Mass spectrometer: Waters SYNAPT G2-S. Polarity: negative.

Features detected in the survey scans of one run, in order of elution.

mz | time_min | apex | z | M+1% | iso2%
449.325 | 8.75 | 1.2e3 | - | - | -
566.248 | 8.75 | 1.1e3 | - | - | -
1025.463 | 8.75 | 1.0e3 | - | - | -
797.368 | 8.75 | 8.8e2 | - | - | -
903.531 | 8.75 | 8.4e2 | - | - | -
816.573 | 8.75 | 8.2e2 | - | - | -
612.328 | 8.75 | 7.1e2 | - | - | -
301.217 | 8.75 | 6.4e2 | - | - | -
934.450 | 8.75 | 5.9e2 | - | - | -
349.201 | 8.75 | 5.4e2 | - | - | -
791.357 | 8.75 | 5.2e2 | - | - | -
855.656 | 8.75 | 5.0e2 | - | - | -
185.075 | 8.77 | 2.0e3 | - | - | -
566.344 | 8.77 | 9.9e2 | - | - | -
524.301 | 8.77 | 9.5e2 | - | - | -
319.195 | 8.77 | 7.0e2 | - | - | -
623.308 | 8.77 | 6.5e2 | - | - | -
872.533 | 8.77 | 5.4e2 | - | - | -
685.319 | 8.79 | 9.8e2 | - | - | -
726.542 | 8.79 | 7.2e2 | - | - | -
499.245 | 8.79 | 6.3e2 | - | - | -
712.336 | 8.79 | 6.3e2 | - | - | -
866.463 | 8.79 | 5.9e2 | - | - | -
904.591 | 8.79 | 4.6e2 | - | - | -
951.534 | 8.82 | 1.1e3 | 1 | 47 | -
800.448 | 8.82 | 1.1e3 | - | - | -
788.391 | 8.82 | 6.2e2 | - | - | -
846.544 | 8.82 | 4.9e2 | - | - | -
553.313 | 8.83 | 3.0e3 | - | - | -
288.619 | 8.83 | 2.7e3 | 2 | 38 | -
673.319 | 8.83 | 1.5e3 | - | - | -
741.345 | 8.83 | 1.2e3 | - | - | -
803.624 | 8.83 | 7.5e2 | - | - | -
983.525 | 8.83 | 7.3e2 | - | - | -
248.080 | 8.83 | 6.9e2 | - | - | -
955.538 | 8.83 | 6.6e2 | - | - | -
305.124 | 8.83 | 6.0e2 | - | - | -
929.600 | 8.83 | 5.0e2 | - | - | -
417.101 | 8.85 | 4.1e3 | 1 | 22 | -
279.191 | 8.85 | 3.7e3 | - | - | -
504.308 | 8.85 | 2.0e3 | 1 | 40 | -
377.109 | 8.85 | 1.9e3 | - | - | -
776.597 | 8.85 | 1.2e3 | - | - | -
362.161 | 8.85 | 8.8e2 | - | - | -
839.379 | 8.85 | 5.3e2 | - | - | -
655.308 | 8.87 | 2.9e3 | 1 | 38 | 23
623.257 | 8.87 | 2.6e3 | - | - | -
877.507 | 8.87 | 1.6e3 | - | - | -
517.256 | 8.87 | 1.0e3 | - | - | -
1034.741 | 8.87 | 8.9e2 | - | - | -
655.196 | 8.87 | 8.4e2 | - | - | -
719.540 | 8.87 | 7.7e2 | - | - | -
588.329 | 8.88 | 1.9e3 | - | - | -
755.360 | 8.88 | 1.0e3 | - | - | -
1036.756 | 8.88 | 9.2e2 | 1 | 60 | -
1062.772 | 8.88 | 7.1e2 | - | - | -
542.286 | 8.90 | 4.1e3 | 1 | 32 | -
624.202 | 8.90 | 2.0e3 | 1 | 40 | -
315.196 | 8.90 | 1.8e3 | - | - | -
475.260 | 8.90 | 1.7e3 | - | - | -
335.222 | 8.90 | 1.1e3 | - | - | -
331.191 | 8.90 | 1.0e3 | - | - | -
79.957 | 8.90 | 7.6e2 | - | - | -
664.194 | 8.90 | 7.0e2 | - | - | -
565.332 | 8.90 | 6.9e2 | - | - | -
343.155 | 8.90 | 6.5e2 | - | - | -
821.515 | 8.90 | 5.7e2 | - | - | -
622.306 | 8.92 | 3.0e3 | - | - | -
323.168 | 8.92 | 9.7e2 | - | - | -
898.574 | 8.92 | 7.0e2 | - | - | -
552.272 | 8.94 | 2.8e3 | - | - | -
639.275 | 8.94 | 2.8e3 | - | - | -
592.264 | 8.94 | 2.3e3 | 1 | 42 | -
687.334 | 8.94 | 1.8e3 | 1 | 33 | -
853.575 | 8.94 | 1.6e3 | - | - | -
520.302 | 8.94 | 1.4e3 | - | - | -
797.650 | 8.94 | 1.0e3 | - | - | -
530.317 | 8.94 | 7.7e2 | - | - | -
735.342 | 8.94 | 7.4e2 | - | - | -
589.332 | 8.94 | 7.3e2 | - | - | -
857.429 | 8.94 | 6.6e2 | - | - | -
750.581 | 8.94 | 6.3e2 | - | - | -
824.454 | 8.94 | 6.0e2 | - | - | -
812.537 | 8.94 | 5.2e2 | - | - | -
716.520 | 8.95 | 3.4e3 | 1 | 42 | -
750.535 | 8.95 | 3.0e3 | 1 | 44 | -
469.295 | 8.95 | 2.9e3 | - | - | -
854.586 | 8.95 | 2.8e3 | - | - | -
566.287 | 8.95 | 2.7e3 | - | - | -
183.012 | 8.95 | 2.2e3 | - | - | -
715.508 | 8.95 | 2.2e3 | - | - | -
178.067 | 8.95 | 2.0e3 | - | - | -
857.671 | 8.95 | 2.0e3 | - | - | -
774.536 | 8.95 | 1.9e3 | 1 | 40 | -
856.505 | 8.95 | 1.9e3 | - | - | -
327.233 | 8.95 | 1.7e3 | - | - | -
752.554 | 8.95 | 1.5e3 | - | - | -
728.556 | 8.95 | 1.5e3 | - | - | -
769.554 | 8.95 | 1.5e3 | - | - | -
480.306 | 8.95 | 1.4e3 | - | - | -
726.540 | 8.95 | 1.4e3 | - | - | -
700.527 | 8.95 | 1.3e3 | - | - | -
773.529 | 8.95 | 1.2e3 | - | - | -
702.541 | 8.95 | 1.1e3 | - | - | -
289.184 | 8.95 | 1.1e3 | - | - | -
611.340 | 8.95 | 1.1e3 | - | - | -
503.294 | 8.95 | 1.0e3 | - | - | -
780.363 | 8.95 | 9.4e2 | - | - | -
782.494 | 8.95 | 8.5e2 | - | - | -
832.506 | 8.95 | 8.2e2 | - | - | -
739.508 | 8.95 | 7.7e2 | - | - | -
846.671 | 8.95 | 7.7e2 | - | - | -
788.577 | 8.95 | 7.6e2 | - | - | -
768.365 | 8.95 | 6.0e2 | - | - | -
331.264 | 8.95 | 6.0e2 | - | - | -
692.618 | 8.95 | 5.9e2 | - | - | -
811.526 | 8.95 | 5.3e2 | - | - | -
379.155 | 8.97 | 2.7e3 | - | - | -
794.566 | 8.97 | 1.5e3 | - | - | -
301.217 | 8.97 | 1.2e3 | - | - | -
926.512 | 8.97 | 8.7e2 | - | - | -
686.349 | 8.97 | 8.4e2 | - | - | -
772.639 | 8.97 | 8.0e2 | - | - | -
780.563 | 8.97 | 7.6e2 | - | - | -
901.500 | 8.97 | 7.3e2 | - | - | -
114.934 | 8.97 | 6.6e2 | - | - | -
856.603 | 9.00 | 2.8e3 | 1 | 61 | -
723.332 | 9.00 | 1.8e3 | 1 | 51 | -
681.322 | 9.00 | 1.4e3 | - | - | -
796.581 | 9.00 | 1.1e3 | - | - | -
451.085 | 9.00 | 1.1e3 | - | - | -
912.561 | 9.00 | 9.5e2 | - | - | -
474.284 | 9.00 | 6.2e2 | - | - | -
847.406 | 9.00 | 5.5e2 | - | - | -
831.656 | 9.02 | 3.2e3 | - | - | -
850.556 | 9.02 | 2.7e3 | - | - | -
902.517 | 9.02 | 2.2e3 | 1 | 53 | 34
779.360 | 9.02 | 2.1e3 | - | - | -
855.591 | 9.02 | 1.5e3 | - | - | -
524.300 | 9.02 | 1.4e3 | - | - | -
699.331 | 9.02 | 1.3e3 | - | - | -
586.276 | 9.02 | 9.6e2 | - | - | -
857.397 | 9.02 | 8.9e2 | - | - | -
297.119 | 9.02 | 6.2e2 | - | - | -
793.371 | 9.03 | 1.7e3 | - | - | -
924.499 | 9.03 | 8.9e2 | - | - | -
762.562 | 9.03 | 8.5e2 | - | - | -
495.272 | 9.03 | 7.7e2 | - | - | -
481.235 | 9.05 | 2.2e3 | - | - | -
793.377 | 9.05 | 1.8e3 | 1 | 51 | -
647.318 | 9.05 | 1.8e3 | - | - | -
858.675 | 9.05 | 1.1e3 | - | - | -
636.255 | 9.05 | 9.6e2 | - | - | -
667.307 | 9.05 | 9.5e2 | - | - | -
389.196 | 9.05 | 6.2e2 | - | - | -
883.441 | 9.07 | 3.8e3 | 1 | 44 | -
852.571 | 9.07 | 3.5e3 | - | - | -
775.594 | 9.07 | 2.5e3 | - | - | -
801.401 | 9.07 | 2.1e3 | 1 | 60 | -
878.586 | 9.07 | 1.5e3 | 1 | 49 | -
858.615 | 9.07 | 1.2e3 | - | - | -
845.673 | 9.07 | 1.1e3 | - | - | -
915.433 | 9.07 | 9.0e2 | - | - | -
551.258 | 9.07 | 8.3e2 | - | - | -
873.421 | 9.07 | 7.8e2 | - | - | -
687.542 | 9.07 | 7.4e2 | - | - | -
812.576 | 9.07 | 6.8e2 | - | - | -
1026.466 | 9.07 | 6.6e2 | - | - | -
305.124 | 9.07 | 6.4e2 | - | - | -
737.349 | 9.08 | 1.9e3 | - | - | -
829.396 | 9.08 | 1.2e3 | - | - | -
671.336 | 9.08 | 7.3e2 | - | - | -
818.569 | 9.08 | 6.6e2 | - | - | -
323.189 | 9.10 | 2.9e3 | - | - | -
811.384 | 9.10 | 1.4e3 | 1 | 43 | -
335.188 | 9.10 | 1.3e3 | - | - | -
876.570 | 9.10 | 1.3e3 | - | - | -
640.195 | 9.10 | 1.1e3 | - | - | -
457.234 | 9.10 | 1.1e3 | - | - | -
455.187 | 9.10 | 8.5e2 | - | - | -
304.235 | 9.10 | 7.9e2 | - | - | -
601.204 | 9.12 | 2.1e3 | - | - | -
857.391 | 9.12 | 1.0e3 | - | - | -
927.515 | 9.12 | 1.0e3 | - | - | -
895.405 | 9.12 | 6.5e2 | - | - | -
449.327 | 9.14 | 2.6e3 | - | - | -
859.405 | 9.14 | 1.6e3 | - | - | -
773.395 | 9.14 | 1.6e3 | - | - | -
899.436 | 9.14 | 1.5e3 | - | - | -
194.906 | 9.14 | 1.5e3 | - | - | -
898.425 | 9.14 | 1.2e3 | - | - | -
746.559 | 9.14 | 1.0e3 | - | - | -
943.495 | 9.14 | 8.4e2 | - | - | -
749.347 | 9.14 | 8.2e2 | - | - | -
913.417 | 9.14 | 8.0e2 | - | - | -
881.427 | 9.15 | 3.1e3 | 1 | 47 | -
867.445 | 9.15 | 1.9e3 | 1 | 52 | -
853.396 | 9.15 | 1.7e3 | 1 | 43 | -
533.287 | 9.15 | 1.7e3 | - | - | -
771.635 | 9.15 | 1.4e3 | - | - | -
489.213 | 9.15 | 1.0e3 | - | - | -
903.586 | 9.15 | 8.5e2 | - | - | -
800.390 | 9.15 | 8.1e2 | - | - | -
566.248 | 9.18 | 4.0e3 | - | - | -
879.412 | 9.18 | 1.5e3 | - | - | -
871.406 | 9.18 | 1.2e3 | - | - | -
331.190 | 9.18 | 1.0e3 | - | - | -
819.391 | 9.18 | 1.0e3 | - | - | -
839.379 | 9.18 | 8.4e2 | - | - | -
897.422 | 9.20 | 2.3e3 | - | - | -
583.196 | 9.20 | 2.1e3 | - | - | -
255.232 | 9.20 | 1.7e3 | - | - | -
853.578 | 9.20 | 1.6e3 | - | - | -
385.171 | 9.20 | 1.2e3 | - | - | -
787.385 | 9.22 | 2.7e3 | 1 | 40 | -
767.362 | 9.22 | 2.1e3 | - | - | -
799.385 | 9.22 | 2.0e3 | - | - | -
357.140 | 9.22 | 1.8e3 | - | - | -
785.370 | 9.22 | 1.3e3 | - | - | -
593.268 | 9.22 | 7.6e2 | - | - | -
546.282 | 9.23 | 3.3e3 | - | - | -
842.399 | 9.23 | 2.6e3 | - | - | -
367.215 | 9.23 | 2.2e3 | - | - | -
321.210 | 9.23 | 2.0e3 | - | - | -
493.348 | 9.23 | 1.4e3 | - | - | -
781.374 | 9.23 | 1.2e3 | - | - | -
855.411 | 9.25 | 3.5e3 | 1 | 44 | -
783.391 | 9.25 | 2.1e3 | - | - | -
813.401 | 9.25 | 1.8e3 | - | - | -
743.360 | 9.25 | 1.7e3 | - | - | -
721.354 | 9.25 | 1.7e3 | 1 | 46 | -
898.486 | 9.25 | 1.3e3 | 1 | 82 | -
845.409 | 9.25 | 1.2e3 | - | - | -
838.405 | 9.25 | 1.1e3 | - | - | -
775.540 | 9.25 | 6.3e2 | - | - | -
727.365 | 9.27 | 2.6e3 | 1 | 41 | -
745.375 | 9.27 | 1.4e3 | 1 | 47 | -
797.405 | 9.27 | 1.3e3 | 1 | 57 | -
877.571 | 9.27 | 1.2e3 | - | - | -
752.557 | 9.27 | 1.0e3 | - | - | -
904.523 | 9.27 | 9.9e2 | - | - | -
846.428 | 9.27 | 7.6e2 | - | - | -
628.234 | 9.27 | 6.5e2 | - | - | -
941.486 | 9.27 | 6.5e2 | - | - | -
531.201 | 9.28 | 3.4e3 | - | - | -
839.416 | 9.28 | 2.0e3 | 1 | 44 | -
605.387 | 9.28 | 1.8e3 | - | - | -
824.388 | 9.28 | 1.4e3 | - | - | -
489.277 | 9.28 | 1.4e3 | - | - | -
857.423 | 9.28 | 1.1e3 | - | - | -
880.417 | 9.28 | 8.7e2 | - | - | -
495.275 | 9.28 | 8.2e2 | - | - | -
739.508 | 9.28 | 7.6e2 | - | - | -
901.506 | 9.28 | 7.6e2 | - | - | -
376.177 | 9.28 | 6.6e2 | - | - | -
474.261 | 9.30 | 3.1e3 | - | - | -
686.358 | 9.30 | 3.0e3 | 1 | 37 | -
506.288 | 9.30 | 2.2e3 | - | - | -
411.242 | 9.30 | 2.0e3 | - | - | -
1013.502 | 9.30 | 1.3e3 | - | - | -
814.464 | 9.30 | 1.1e3 | - | - | -
623.320 | 9.30 | 9.6e2 | - | - | -
768.365 | 9.30 | 8.1e2 | - | - | -
711.368 | 9.32 | 2.6e3 | - | - | -
837.400 | 9.32 | 2.3e3 | - | - | -
757.376 | 9.32 | 2.3e3 | 1 | 39 | -
520.303 | 9.32 | 1.9e3 | - | - | -
811.395 | 9.32 | 1.5e3 | - | - | -
851.417 | 9.32 | 8.6e2 | - | - | -
744.363 | 9.32 | 8.3e2 | - | - | -
359.187 | 9.34 | 2.8e3 | - | - | -
293.207 | 9.34 | 2.8e3 | - | - | -
524.301 | 9.34 | 2.0e3 | - | - | -
562.313 | 9.34 | 1.9e3 | - | - | -
393.171 | 9.34 | 1.6e3 | - | - | -
841.435 | 9.34 | 1.3e3 | - | - | -
769.500 | 9.34 | 1.3e3 | - | - | -
793.553 | 9.34 | 1.0e3 | - | - | -
784.393 | 9.34 | 9.0e2 | - | - | -
771.513 | 9.34 | 8.4e2 | - | - | -
465.102 | 9.34 | 7.5e2 | - | - | -
475.261 | 9.36 | 3.1e3 | - | - | -
863.417 | 9.36 | 1.8e3 | - | - | -
431.117 | 9.36 | 1.2e3 | - | - | -
891.465 | 9.36 | 1.2e3 | - | - | -
776.597 | 9.36 | 1.2e3 | - | - | -
855.591 | 9.36 | 1.1e3 | - | - | -
547.285 | 9.36 | 1.0e3 | - | - | -
795.391 | 9.38 | 2.2e3 | 1 | 44 | -
767.357 | 9.38 | 1.4e3 | - | - | -
481.299 | 9.38 | 1.4e3 | - | - | -
349.241 | 9.38 | 1.3e3 | - | - | -
845.673 | 9.38 | 1.0e3 | - | - | -
833.407 | 9.38 | 6.3e2 | - | - | -
722.359 | 9.38 | 5.3e2 | - | - | -
823.386 | 9.40 | 3.0e3 | - | - | -
821.365 | 9.40 | 1.9e3 | - | - | -
559.302 | 9.40 | 1.5e3 | - | - | -
791.357 | 9.40 | 1.3e3 | 1 | 40 | -
923.478 | 9.40 | 1.3e3 | - | - | -
680.340 | 9.40 | 6.6e2 | - | - | -
114.934 | 9.40 | 5.4e2 | - | - | -
506.288 | 9.42 | 2.0e3 | - | - | -
811.420 | 9.42 | 1.8e3 | - | - | -
662.329 | 9.42 | 1.8e3 | - | - | -
853.305 | 9.42 | 1.7e3 | 1 | 40 | -
459.231 | 9.42 | 1.6e3 | - | - | -
655.344 | 9.42 | 1.3e3 | - | - | -
409.236 | 9.42 | 1.3e3 | - | - | -
457.236 | 9.42 | 1.2e3 | - | - | -
824.421 | 9.42 | 1.2e3 | - | - | -
835.421 | 9.42 | 1.1e3 | - | - | -
735.332 | 9.42 | 1.1e3 | - | - | -
791.395 | 9.42 | 1.1e3 | - | - | -
349.204 | 9.42 | 9.8e2 | - | - | -
864.420 | 9.42 | 9.7e2 | - | - | -
885.455 | 9.42 | 8.0e2 | - | - | -
467.277 | 9.43 | 3.4e3 | - | - | -
216.853 | 9.43 | 1.3e3 | - | - | -
783.263 | 9.43 | 7.9e2 | - | - | -
858.616 | 9.43 | 7.7e2 | - | - | -
859.491 | 9.43 | 7.7e2 | - | - | -
803.626 | 9.43 | 7.5e2 | - | - | -
906.462 | 9.43 | 6.2e2 | - | - | -
891.454 | 9.43 | 5.6e2 | - | - | -
902.516 | 9.45 | 1.9e3 | - | - | -
758.381 | 9.45 | 1.0e3 | - | - | -
943.486 | 9.45 | 8.1e2 | - | - | -
281.212 | 9.47 | 2.4e3 | - | - | -
717.370 | 9.47 | 1.8e3 | - | - | -
518.249 | 9.47 | 1.4e3 | - | - | -
774.541 | 9.47 | 1.2e3 | - | - | -
715.572 | 9.47 | 1.2e3 | - | - | -
788.577 | 9.47 | 8.2e2 | - | - | -
816.565 | 9.47 | 6.2e2 | - | - | -
433.214 | 9.48 | 1.7e3 | - | - | -
995.494 | 9.48 | 1.2e3 | - | - | -
807.433 | 9.48 | 9.0e2 | - | - | -
868.452 | 9.48 | 7.7e2 | - | - | -
821.508 | 9.48 | 7.1e2 | - | - | -
797.279 | 9.50 | 2.7e3 | - | - | -
480.304 | 9.50 | 1.9e3 | - | - | -
953.483 | 9.50 | 9.2e2 | - | - | -
748.566 | 9.50 | 7.4e2 | - | - | -
814.463 | 9.50 | 5.3e2 | - | - | -
780.398 | 9.52 | 2.0e3 | - | - | -
900.498 | 9.52 | 1.3e3 | - | - | -
837.270 | 9.52 | 1.1e3 | - | - | -
898.495 | 9.52 | 1.1e3 | - | - | -
535.304 | 9.52 | 1.0e3 | - | - | -
738.353 | 9.52 | 8.0e2 | - | - | -
596.295 | 9.52 | 6.9e2 | - | - | -
765.342 | 9.55 | 2.7e3 | 1 | 38 | -
879.447 | 9.55 | 1.9e3 | 1 | 56 | -
943.501 | 9.55 | 1.2e3 | - | - | -
729.380 | 9.55 | 1.1e3 | - | - | -
581.308 | 9.55 | 1.1e3 | - | - | -
877.433 | 9.55 | 9.4e2 | - | - | -
862.550 | 9.55 | 8.4e2 | - | - | -
926.523 | 9.55 | 7.0e2 | - | - | -
497.287 | 9.56 | 3.3e3 | 1 | 30 | -
593.267 | 9.56 | 2.6e3 | - | - | -
781.409 | 9.56 | 2.5e3 | 1 | 39 | -
867.456 | 9.56 | 1.7e3 | - | - | -
493.292 | 9.58 | 4.1e3 | 1 | 30 | -
271.228 | 9.58 | 1.9e3 | - | - | -
977.485 | 9.58 | 9.3e2 | - | - | -
836.423 | 9.58 | 8.3e2 | - | - | -
539.297 | 9.58 | 8.2e2 | - | - | -
702.541 | 9.58 | 6.9e2 | - | - | -
783.509 | 9.58 | 6.1e2 | - | - | -
544.264 | 9.60 | 3.4e3 | - | - | -
598.208 | 9.60 | 3.0e3 | - | - | -
433.235 | 9.60 | 1.9e3 | - | - | -
479.282 | 9.60 | 1.9e3 | - | - | -
798.282 | 9.60 | 1.7e3 | - | - | -
738.386 | 9.60 | 1.1e3 | - | - | -
823.295 | 9.60 | 8.9e2 | - | - | -
907.315 | 9.60 | 8.5e2 | - | - | -
694.356 | 9.60 | 5.8e2 | - | - | -
681.325 | 9.60 | 5.7e2 | - | - | -
640.194 | 9.62 | 3.7e3 | - | - | -
435.250 | 9.62 | 3.5e3 | - | - | -
425.256 | 9.62 | 2.8e3 | - | - | -
876.487 | 9.62 | 2.2e3 | - | - | -
937.487 | 9.62 | 9.1e2 | - | - | -
755.360 | 9.62 | 7.4e2 | - | - | -
810.527 | 9.63 | 2.4e3 | - | - | -
742.384 | 9.63 | 2.0e3 | - | - | -
805.376 | 9.63 | 1.8e3 | 1 | 54 | -
796.427 | 9.63 | 1.0e3 | - | - | -
433.214 | 9.63 | 8.4e2 | - | - | -
757.370 | 9.63 | 6.6e2 | - | - | -
903.552 | 9.63 | 6.0e2 | - | - | -
726.387 | 9.65 | 3.1e3 | 1 | 32 | -
469.284 | 9.65 | 2.4e3 | - | - | -
506.321 | 9.65 | 1.7e3 | - | - | -
848.529 | 9.65 | 1.2e3 | - | - | -
712.372 | 9.65 | 1.1e3 | - | - | -
941.518 | 9.65 | 1.1e3 | - | - | -
